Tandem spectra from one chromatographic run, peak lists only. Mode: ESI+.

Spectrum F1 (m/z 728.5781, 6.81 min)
184.0732	100
339.2906	16
585.5193	10
726.5468	8
363.2885	7
337.2721	6
587.5373	6
390.2648	6
340.2976	5

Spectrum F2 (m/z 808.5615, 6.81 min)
184.0739	100
146.9799	19
86.0977	8
806.5421	6
603.5319	6
185.0773	5
749.5071	5
806.5939	4

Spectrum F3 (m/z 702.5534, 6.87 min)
184.0741	100
339.2898	17
364.2593	9
561.5231	8
185.0784	7
702.5521	7

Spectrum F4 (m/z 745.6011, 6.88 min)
184.0736	100
745.5936	14
603.5349	9
185.0757	4

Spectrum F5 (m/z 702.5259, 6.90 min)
184.0735	100
339.2897	24
364.2596	9
561.5223	7
125.0008	6
340.2923	5
185.0775	5

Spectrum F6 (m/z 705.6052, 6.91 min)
184.0734	100
339.2905	11
703.5724	7
185.0777	7
340.2923	6

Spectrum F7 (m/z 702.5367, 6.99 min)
184.0736	100
339.2882	22
702.5411	9
364.2598	9
561.5223	7

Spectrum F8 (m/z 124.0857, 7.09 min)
124.0868	100
83.0632	9
84.9613	8
97.0284	7
90.9458	7
116.9734	5

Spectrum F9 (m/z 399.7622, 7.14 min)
339.2196	100
337.2062	29
331.2122	25
357.2274	17
163.0175	17
368.0062	16
115.9617	16
295.1981	13
311.1900	12
378.7552	12
232.0999	11
180.9597	10
321.2075	10
172.0331	9
281.1624	9
137.1111	9
350.7196	9
378.2774	9

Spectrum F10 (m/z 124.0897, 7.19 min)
124.0861	100
123.0943	11
123.0738	6
124.0376	5

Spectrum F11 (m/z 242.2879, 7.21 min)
85.1006	100
201.0718	55

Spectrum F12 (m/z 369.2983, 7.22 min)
369.2989	100
367.1777	12
83.0857	11
182.0793	11
183.0603	11
118.0874	10
337.1923	9
184.0717	9
167.1426	9
285.3025	9
324.3331	9
83.1118	8
113.0596	8
172.9514	8
197.9802	7
192.9555	7
240.0916	7
367.2942	7

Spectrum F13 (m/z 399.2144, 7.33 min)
339.2253	100
399.2153	63
377.9972	42
357.2269	29
388.2788	25
377.0072	24
340.2231	19
358.0056	19
355.2280	18
379.0077	18
179.1202	18
299.1626	18
337.1847	18
377.8513	18
335.9897	16
397.0141	16
162.9529	15
389.2700	15

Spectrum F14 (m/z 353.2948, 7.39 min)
184.0728	100
264.2732	31
331.3038	20
185.0776	14
265.2759	11
167.1254	10
147.0831	9
331.3593	9
234.1855	8
250.1261	8
111.1182	8
81.0708	8
235.1861	7
148.0851	7
266.2806	7
86.0982	7
129.0663	7
82.0675	6

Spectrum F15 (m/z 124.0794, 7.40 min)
83.7401	100

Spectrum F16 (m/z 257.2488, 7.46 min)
257.2448	100
89.0570	19
121.1009	10
103.0749	9
83.0879	8
101.0575	8
85.1016	8
135.1151	8
109.1001	8
238.2126	8
177.1462	7
95.0869	6
125.1356	6
111.1187	6
167.1335	6
237.2153	6
174.1356	5

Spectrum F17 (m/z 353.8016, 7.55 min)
184.0737	100
331.3020	27
344.2905	17
344.7946	12
239.2382	11
78.0111	10
95.0879	9
111.1252	9
313.2905	8
109.1040	8
155.1384	7
75.0227	7
117.0732	6
81.0708	6
125.0016	6
150.0813	5
234.1853	5
115.0053	5

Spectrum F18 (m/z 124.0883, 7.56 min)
124.0865	100
82.0677	3
115.9636	3

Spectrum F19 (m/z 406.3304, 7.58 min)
406.3325	100
360.3327	10
337.1685	9
163.0138	7
168.1140	7
184.0748	7
295.1173	7
264.2758	7
264.9648	7
387.2803	7
118.8977	6
219.0369	6
314.2072	6
319.1681	6
338.1899	6
245.0722	6
288.1638	6
337.1039	6

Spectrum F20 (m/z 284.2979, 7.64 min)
284.2964	100
171.1385	16
139.1143	16
156.1800	9
85.1001	9
115.0721	8
97.0642	8
111.0773	8
95.0862	8
84.8879	8
125.1312	7
142.0905	7
135.1181	7
227.2023	7
97.0997	6
265.2590	6

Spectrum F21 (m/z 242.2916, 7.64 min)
121.1066	100
178.9566	72
220.9085	56
155.1035	47
185.1519	47

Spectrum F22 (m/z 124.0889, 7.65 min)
124.0879	100
99.9522	4
116.9746	3
83.0609	3
81.0465	3

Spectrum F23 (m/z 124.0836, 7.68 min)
115.9656	100
102.9569	39

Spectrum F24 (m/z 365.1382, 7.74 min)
365.1353	100
149.0258	22
264.2752	12
209.1181	8
97.1010	7
264.2224	7
363.0882	7
263.1219	6
235.1716	5
226.9537	5

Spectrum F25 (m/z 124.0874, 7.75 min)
124.0863	100
123.0839	8
123.0494	7
124.0394	5
123.9663	3

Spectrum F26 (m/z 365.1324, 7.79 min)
264.2681	100
357.3006	95
184.0684	84
149.0325	81
140.0709	68
320.2017	68
247.1322	65
175.1491	59
81.0685	49
99.1043	49
150.0263	46

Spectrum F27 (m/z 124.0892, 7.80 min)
124.0885	100
83.0626	3

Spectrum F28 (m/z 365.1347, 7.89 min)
365.1342	100
184.0753	29
349.1848	11
266.1557	8
83.0877	8
324.1667	8
184.8865	7
158.9635	6
300.0690	6
156.1453	6
250.1006	6

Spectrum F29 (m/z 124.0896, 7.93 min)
124.0872	100
116.9708	5

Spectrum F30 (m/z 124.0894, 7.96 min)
124.0877	100
101.9531	2
102.9485	2

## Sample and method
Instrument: impact
Sample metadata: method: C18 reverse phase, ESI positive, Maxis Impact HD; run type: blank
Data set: Malawi Legume Study
